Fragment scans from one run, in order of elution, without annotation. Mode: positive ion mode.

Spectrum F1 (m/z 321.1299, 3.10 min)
    (321.1315,100)
    (319.1182,25)
    (236.1189,6)
    (230.0743,6)
    (205.0764,5)
    (247.0875,5)
    (226.1232,5)
    (115.0720,4)
    (163.1044,4)
    (134.0725,4)
    (154.0508,4)
    (193.0754,4)
    (162.1212,3)
    (196.0531,3)

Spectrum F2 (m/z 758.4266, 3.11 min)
    (758.4268,100)
    (221.1407,16)
    (337.1063,13)
    (755.9526,13)
    (133.0796,11)
    (756.4382,10)
    (89.0531,10)
    (151.0711,10)
    (221.1199,9)
    (123.0743,8)
    (215.1453,8)
    (167.1046,8)
    (435.2459,8)
    (755.4089,7)

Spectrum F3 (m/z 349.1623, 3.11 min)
    (349.1623,100)
    (347.1808,6)
    (149.0600,4)
    (121.0963,2)
    (138.0555,2)
    (184.1115,2)
    (195.0970,2)
    (347.2186,2)
    (255.9305,2)
    (313.1933,2)
    (293.2195,2)
    (167.0659,2)
    (337.1910,2)
    (317.1980,2)

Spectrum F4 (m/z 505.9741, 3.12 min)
    (177.1088,100)
    (89.0539,71)
    (133.0812,68)
    (124.0743,39)
    (155.0972,37)
    (168.1059,31)
    (146.0911,29)
    (199.1254,28)
    (221.1359,24)
    (504.2897,20)
    (87.0373,20)
    (210.1148,19)
    (295.1561,18)
    (337.1034,18)

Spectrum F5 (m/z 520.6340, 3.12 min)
    (133.0816,100)
    (177.1096,60)
    (89.0540,50)
    (124.0753,36)
    (155.0961,26)
    (87.0384,21)
    (146.0912,21)
    (221.1360,20)
    (102.0626,19)
    (166.0866,14)
    (168.1015,12)
    (80.0468,12)
    (199.1226,11)
    (117.0872,10)

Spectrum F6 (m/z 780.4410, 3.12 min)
    (780.4435,100)
    (778.4656,26)
    (777.9523,18)
    (273.1503,16)
    (263.1644,16)
    (131.0799,15)
    (133.0812,14)
    (83.0442,13)
    (361.2186,12)
    (135.0780,12)
    (193.1186,12)
    (367.2251,12)
    (171.1090,12)
    (291.1581,12)

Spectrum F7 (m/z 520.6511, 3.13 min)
    (177.1091,100)
    (133.0819,89)
    (89.0539,54)
    (124.0751,32)
    (155.0965,27)
    (221.1402,26)
    (199.1224,22)
    (210.1132,17)
    (166.0856,16)
    (144.0728,14)
    (87.0368,12)
    (254.1404,12)
    (111.0682,12)
    (146.0896,11)

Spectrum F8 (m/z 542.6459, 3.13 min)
    (133.0804,100)
    (337.1028,99)
    (89.0530,82)
    (144.0728,40)
    (177.1124,37)
    (188.0989,37)
    (166.0859,36)
    (540.6248,36)
    (155.0980,29)
    (232.1300,26)
    (540.9606,25)
    (124.0769,24)
    (233.0780,21)
    (221.1359,21)

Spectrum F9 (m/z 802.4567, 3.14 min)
    (802.4521,100)
    (800.4747,45)
    (287.1729,25)
    (413.2550,21)
    (133.0832,20)
    (263.1628,20)
    (221.1266,19)
    (463.2751,18)
    (785.1066,18)
    (175.1078,18)
    (377.2001,17)
    (191.1071,17)
    (283.1531,17)
    (195.0995,17)

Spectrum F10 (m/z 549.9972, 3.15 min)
    (337.1029,100)
    (133.0808,31)
    (177.1091,20)
    (155.0962,16)
    (338.1061,13)
    (89.0536,13)
    (233.0795,10)
    (221.1370,10)
    (102.0633,8)
    (124.0768,7)
    (199.1220,7)
    (166.0901,6)
    (146.0878,5)
    (243.1553,4)

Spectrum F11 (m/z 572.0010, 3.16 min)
    (365.1388,100)
    (89.0541,57)
    (133.0830,55)
    (337.1036,51)
    (80.0479,40)
    (570.3167,38)
    (569.3290,30)
    (188.0974,29)
    (177.1098,28)
    (146.0873,27)
    (144.0740,27)
    (232.1280,26)
    (166.0891,25)
    (210.1147,24)

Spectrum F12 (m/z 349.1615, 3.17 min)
    (349.1617,100)
    (347.1801,3)
    (149.0552,1)
    (207.0992,1)
    (347.2306,1)
    (347.1191,1)
    (235.0874,1)
    (237.0537,1)
    (233.0836,1)
    (253.0430,1)
    (331.2415,1)
    (313.1581,1)
    (141.0867,1)
    (207.0204,1)

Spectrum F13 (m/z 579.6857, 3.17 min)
    (133.0822,100)
    (89.0538,88)
    (177.1101,56)
    (243.1520,46)
    (155.0938,42)
    (337.1018,42)
    (577.3400,38)
    (102.0628,36)
    (221.1354,34)
    (124.0749,32)
    (166.0855,31)
    (577.3062,31)
    (199.1206,29)
    (265.1596,28)

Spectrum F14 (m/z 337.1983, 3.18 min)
    (337.1958,100)
    (335.1818,10)
    (335.2161,2)
    (221.1080,2)
    (287.1286,2)
    (317.1667,2)
    (199.1028,2)
    (163.1090,2)
    (267.0572,1)
    (135.0721,1)
    (222.0985,1)
    (266.0941,1)
    (224.1570,1)
    (273.1847,1)

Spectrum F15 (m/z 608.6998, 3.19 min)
    (133.0818,100)
    (177.1096,45)
    (221.1370,34)
    (155.0957,30)
    (89.0531,22)
    (199.1232,20)
    (243.1482,19)
    (87.0373,18)
    (80.0480,16)
    (188.1027,14)
    (102.0616,14)
    (254.1436,8)
    (190.1175,8)
    (146.0894,8)

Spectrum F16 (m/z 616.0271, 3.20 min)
    (177.1097,100)
    (613.3492,89)
    (188.1038,82)
    (133.0811,77)
    (303.1144,68)
    (89.0546,62)
    (221.1332,59)
    (337.1001,57)
    (614.0167,52)
    (144.0722,50)
    (540.0018,50)
    (614.3503,43)
    (254.1402,41)
    (210.1168,39)

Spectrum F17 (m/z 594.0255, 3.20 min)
    (133.0807,100)
    (591.3088,84)
    (177.1081,72)
    (131.0646,67)
    (591.3516,67)
    (353.1935,56)
    (282.0916,56)
    (363.2168,53)
    (89.0527,51)
    (338.1090,51)
    (124.0761,50)
    (592.3135,49)
    (188.0995,41)
    (221.1326,41)

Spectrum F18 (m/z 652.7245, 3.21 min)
    (337.1036,100)
    (177.1101,16)
    (133.0815,14)
    (338.1094,12)
    (89.0537,10)
    (155.0963,8)
    (166.0887,7)
    (335.1826,6)
    (199.1202,5)
    (221.1353,5)
    (309.1870,4)

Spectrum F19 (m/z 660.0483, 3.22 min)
    (89.0530,100)
    (181.0495,91)
    (133.0797,83)
    (124.0762,62)
    (177.1074,62)
    (309.1836,60)
    (243.1341,55)
    (193.1226,51)
    (333.1643,49)
    (335.1844,48)
    (658.3583,47)
    (351.2159,47)
    (232.1311,45)
    (122.0613,43)

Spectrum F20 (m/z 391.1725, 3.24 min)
    (391.1719,100)
    (373.2229,27)
    (389.1895,5)
    (355.2119,4)
    (157.0827,4)
    (245.1331,4)
    (231.1210,3)
    (147.1155,3)
    (227.1233,3)
    (179.0657,3)
    (203.1243,3)
    (217.1407,2)
    (105.0296,2)
    (389.2462,2)

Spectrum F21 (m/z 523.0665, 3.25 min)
    (133.0804,100)
    (521.2984,77)
    (102.0638,62)
    (177.1112,62)
    (89.0525,55)
    (146.0902,41)
    (124.0748,32)
    (221.1373,27)
    (521.3479,26)
    (80.0481,24)
    (521.5275,23)
    (155.0935,22)
    (166.0836,20)
    (144.0710,19)

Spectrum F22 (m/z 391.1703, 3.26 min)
    (391.1726,100)
    (373.2184,17)
    (389.1960,16)
    (233.0748,12)
    (143.1032,7)
    (355.2115,7)
    (209.1170,6)
    (217.1433,5)
    (111.0751,5)
    (262.1228,5)
    (331.6833,4)
    (203.1247,4)
    (168.0618,3)
    (261.1110,3)

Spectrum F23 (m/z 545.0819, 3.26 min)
    (337.1029,100)
    (89.0535,36)
    (335.1820,33)
    (133.0815,31)
    (155.0939,21)
    (124.0732,15)
    (199.1244,14)
    (233.0736,14)
    (177.1097,11)
    (210.1129,11)
    (80.0488,10)
    (543.2898,10)
    (175.0921,8)
    (166.0879,7)

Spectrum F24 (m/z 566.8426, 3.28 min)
    (133.0821,100)
    (337.1047,76)
    (89.0542,61)
    (177.1086,49)
    (124.0760,33)
    (168.1042,33)
    (155.0954,31)
    (565.2985,27)
    (102.0628,20)
    (210.1160,20)
    (199.1228,17)
    (166.0941,14)
    (146.0878,14)
    (563.3375,14)

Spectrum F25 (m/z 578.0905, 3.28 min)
    (133.0821,100)
    (89.0531,75)
    (365.1355,60)
    (177.1078,59)
    (337.1033,50)
    (221.1348,40)
    (155.0958,39)
    (366.1377,31)
    (199.1246,30)
    (124.0762,30)
    (188.1019,27)
    (102.0621,25)
    (80.0473,23)
    (575.3189,19)

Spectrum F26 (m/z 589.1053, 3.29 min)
    (133.0816,100)
    (89.0536,72)
    (177.1102,71)
    (124.0767,39)
    (365.1315,36)
    (166.0834,27)
    (155.0984,20)
    (146.0929,18)
    (188.1049,18)
    (80.0467,17)
    (144.0730,16)
    (175.0926,15)
    (87.0400,14)
    (199.1237,14)

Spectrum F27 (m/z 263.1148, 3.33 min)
    (261.1070,100)
    (263.1153,30)

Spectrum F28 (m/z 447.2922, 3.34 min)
    (447.2928,100)
    (445.2243,5)
    (261.1023,4)
    (445.2579,3)
    (163.0706,2)
    (445.1858,2)
    (415.2342,2)
    (155.1078,2)
    (228.0473,2)
    (181.0842,2)
    (233.0770,2)
    (290.1604,2)
    (149.0568,2)
    (269.1472,2)

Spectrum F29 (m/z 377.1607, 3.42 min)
    (258.1000,100)
    (197.0803,5)
    (259.1032,4)

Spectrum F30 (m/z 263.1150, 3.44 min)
    (261.1077,100)
    (263.1139,26)

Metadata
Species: Homo sapiens
Acquired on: maXis
Study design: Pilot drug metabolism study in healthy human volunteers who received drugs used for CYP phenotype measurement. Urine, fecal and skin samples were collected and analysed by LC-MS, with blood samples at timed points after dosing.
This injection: clinical group: healthy; material: skin
Study: DrugMetabolism
Keywords: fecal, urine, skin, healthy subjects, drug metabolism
